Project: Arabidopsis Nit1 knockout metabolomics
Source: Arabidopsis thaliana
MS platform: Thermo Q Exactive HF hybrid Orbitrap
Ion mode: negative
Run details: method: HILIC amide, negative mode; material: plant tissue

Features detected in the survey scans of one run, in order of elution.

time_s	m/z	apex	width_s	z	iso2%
82	190.054	2.2e6	2	-	-
82	279.091	1.6e6	1	-	-
82	265.999	1.4e6	1	-	-
82	115.075	1.3e6	1	-	-
82	100.932	1.3e6	2	-	-
82	277.184	1.2e6	2	-	-
82	159.065	1.1e6	2	-	-
82	319.086	1.0e6	2	-	-
82	225.019	9.4e5	1	-	-
82	173.081	9.3e5	2	-	-
82	155.034	6.4e5	2	-	-
82	182.045	6.0e5	2	-	-
82	341.179	5.3e5	2	-	-
82	166.050	4.8e5	3	-	-
82	139.006	4.2e5	2	-	-
82	319.121	2.9e5	2	-	-
82	327.164	2.7e5	2	-	-
82	241.108	2.7e5	1	-	-
82	433.057	3.5e6	2	-	-
82	240.019	2.8e6	1	-	-
82	126.904	2.5e6	4	-	-
82	281.107	1.7e6	2	-	-
82	261.135	1.6e6	2	-	-
82	327.933	1.2e6	2	-	-
82	82.953	9.9e5	1	-	-
82	177.040	9.2e5	2	-	-
82	170.020	8.7e5	1	-	-
82	250.058	6.6e5	2	-	-
82	152.995	6.5e5	1	-	-
82	283.982	6.1e5	1	-	-
82	154.998	6.1e5	2	-	-
82	96.959	5.1e5	2	-	-
82	84.008	4.7e5	4	-	-
82	112.998	4.3e5	2	-	-
82	231.013	4.2e5	2	-	-
82	84.950	4.1e5	1	-	-
82	156.029	3.7e5	2	-	-
82	361.095	3.4e5	1	-	-
82	242.015	3.4e5	3	-	-
82	284.041	2.8e5	2	-	-
82	113.023	2.5e5	3	-	-
82	339.997	3.3e6	2	-	-
82	68.994	2.7e6	7	-	-
82	263.089	2.6e6	2	-	-
82	99.008	2.4e6	2	-	-
82	210.008	1.9e6	2	-	-
82	72.992	1.8e6	2	-	-
82	116.049	1.7e6	2	-	-
82	185.027	1.5e6	2	-	-
82	313.057	1.1e6	2	-	-
82	145.013	1.1e6	2	-	-
82	157.013	9.1e5	2	-	-
82	261.980	8.1e5	1	-	-
82	142.998	7.8e5	2	-	-
82	111.008	7.3e5	2	-	-
82	253.047	6.4e5	2	-	-
82	153.066	5.0e5	1	-	-
82	341.992	4.7e5	1	-	-
82	71.013	4.4e5	2	-	-
82	246.026	4.3e5	1	-	-
82	434.023	3.9e5	2	-	-
82	95.024	3.7e5	1	-	-
82	127.003	3.6e5	2	-	-
82	85.028	3.1e5	2	-	-
82	286.072	2.8e5	2	-	-
83	389.125	3.6e6	2	1	-
83	429.104	1.7e6	2	-	-
83	419.076	1.4e6	2	-	-
83	418.076	1.4e6	2	-	-
83	419.135	1.3e6	2	1	-
83	383.099	9.7e5	2	-	-
83	373.021	5.4e5	2	-	-
83	281.140	4.7e5	2	-	-
83	191.019	3.5e5	18	-	-
83	224.996	3.3e5	2	-	-
83	223.024	3.0e5	1	-	-
83	353.916	2.7e5	1	-	-
83	424.018	2.7e5	2	-	-
83	325.981	2.7e6	2	1	12
83	128.982	2.5e6	3	1	-
83	446.094	1.3e6	1	-	-
83	207.051	1.1e6	2	-	-
83	144.029	9.7e5	4	-	-
83	251.041	7.5e5	2	-	-
83	204.051	6.9e5	3	1	-
83	172.097	6.1e5	2	-	-
83	247.965	6.1e5	2	-	-
83	146.938	4.5e5	35	-	-
83	249.074	3.9e5	2	-	-
83	212.986	3.7e5	1	-	-
83	143.034	3.6e5	3	-	-
83	63.961	3.0e5	3	-	-
83	224.020	2.7e5	1	-	-
84	245.030	1.6e6	2	1	-
84	162.838	7.8e5	3	-	-
84	160.841	7.5e5	3	-	-
84	257.067	7.2e5	2	-	-
84	276.979	6.3e5	2	-	-
84	190.928	4.8e5	7	-	-
84	210.980	3.6e5	2	-	-
84	195.810	3.2e5	2	-	-
84	359.024	3.0e5	5	-	-
84	164.835	2.6e5	3	-	-
84	249.961	2.4e5	2	-	-
84	308.026	6.9e5	4	-	-
84	116.927	6.0e5	4	-	-
84	187.860	5.3e5	3	-	-
84	189.857	3.7e5	3	-	-
84	224.803	3.1e5	7	-	-
84	190.062	2.7e5	1	-	-
85	654.169	7.1e5	5	1	9
85	308.063	6.1e5	2	-	-
85	403.046	5.5e5	26	1	-
85	281.043	5.3e5	2	-	-
85	359.060	3.6e5	2	-	-
85	91.002	2.0e6	37	-	-
85	320.062	1.1e6	6	-	-
86	101.023	1.8e6	3	1	-
86	111.008	1.1e6	3	1	-
86	73.028	8.1e5	2	-	-
86	132.867	7.9e5	9	-	-
86	418.100	4.8e5	4	1	-
86	87.007	2.6e5	4	-	-
86	98.024	1.1e6	3	1	-
86	281.007	4.2e5	3	1	35
86	295.082	3.9e5	4	1	-
86	401.109	3.5e5	4	1	-
87	126.904	1.0e6	2	-	-
87	371.060	6.6e5	6	-	-
87	391.080	4.1e5	4	1	31
87	117.055	4.1e5	2	-	-
87	352.053	1.5e6	4	1	7
87	293.044	1.4e6	4	1	32
87	415.049	8.8e5	4	1	8
87	231.932	8.4e5	36	-	-
87	743.488	7.8e5	14	1	-
87	165.022	6.8e5	3	1	-
87	65.686	5.8e5	5	-	-
87	231.014	5.7e5	3	1	-
87	203.019	3.7e5	3	-	-
87	745.504	3.7e5	15	1	-
87	197.045	3.7e5	4	1	-
87	153.066	2.6e5	3	-	-
87	627.150	2.5e5	9	1	-
88	144.922	9.9e5	3	-	-
88	116.927	8.8e5	5	-	-
88	388.030	8.5e5	4	1	40
88	99.008	8.9e5	5	1	-
88	236.005	4.0e5	8	-	-
89	142.998	3.8e6	4	1	1
89	173.008	3.4e6	4	1	1
89	251.992	6.0e5	4	1	29
89	112.987	5.9e5	4	-	-
89	216.015	4.7e5	4	1	-
89	279.011	3.6e5	4	1	-
89	99.925	2.9e5	9	-	-
89	100.932	3.4e6	13	-	-
89	277.123	1.1e6	3	1	3
89	113.023	7.5e5	4	1	-
89	115.920	7.4e5	11	-	-
89	137.023	6.2e5	4	-	-
89	313.100	5.8e5	4	1	36
89	340.119	4.8e5	3	1	-
89	302.027	4.3e5	3	1	-
90	61.987	3.2e6	4	-	-
90	239.031	1.9e6	3	1	-
90	157.050	6.6e5	7	1	-
90	101.933	4.1e5	14	1	-
90	133.013	2.6e5	14	-	-
90	329.052	5.2e5	2	1	-
91	117.055	3.4e6	3	1	-
91	111.044	3.1e6	3	1	-
91	128.034	2.3e6	4	-	-
91	138.055	3.1e5	5	-	-
91	143.070	3.1e5	3	-	-
91	257.819	2.6e5	13	-	-
91	741.473	1.1e6	15	1	-
91	129.018	1.0e6	3	-	-
91	101.023	7.2e5	11	-	-
91	208.985	4.9e5	13	1	-
91	126.952	4.8e5	3	-	-
91	165.018	3.4e5	7	1	-
91	134.894	2.9e5	7	-	-
91	255.822	2.9e5	13	-	-
92	112.984	2.4e6	2	-	-
92	137.023	1.8e6	3	1	-
92	97.065	3.0e5	3	1	-
93	173.081	6.4e5	6	1	-
93	214.013	4.8e5	2	-	-
93	114.037	4.0e5	2	-	-
93	143.034	3.4e5	2	1	-
93	82.953	3.2e5	3	-	-
94	144.045	1.1e6	3	-	-
94	99.044	8.4e5	2	-	-
94	128.034	2.1e6	5	-	-
94	145.050	1.5e6	2	1	-
94	114.019	3.1e5	3	-	-
94	117.018	2.5e5	32	-	-
95	173.020	1.3e6	3	1	-
95	210.008	9.4e5	4	1	13
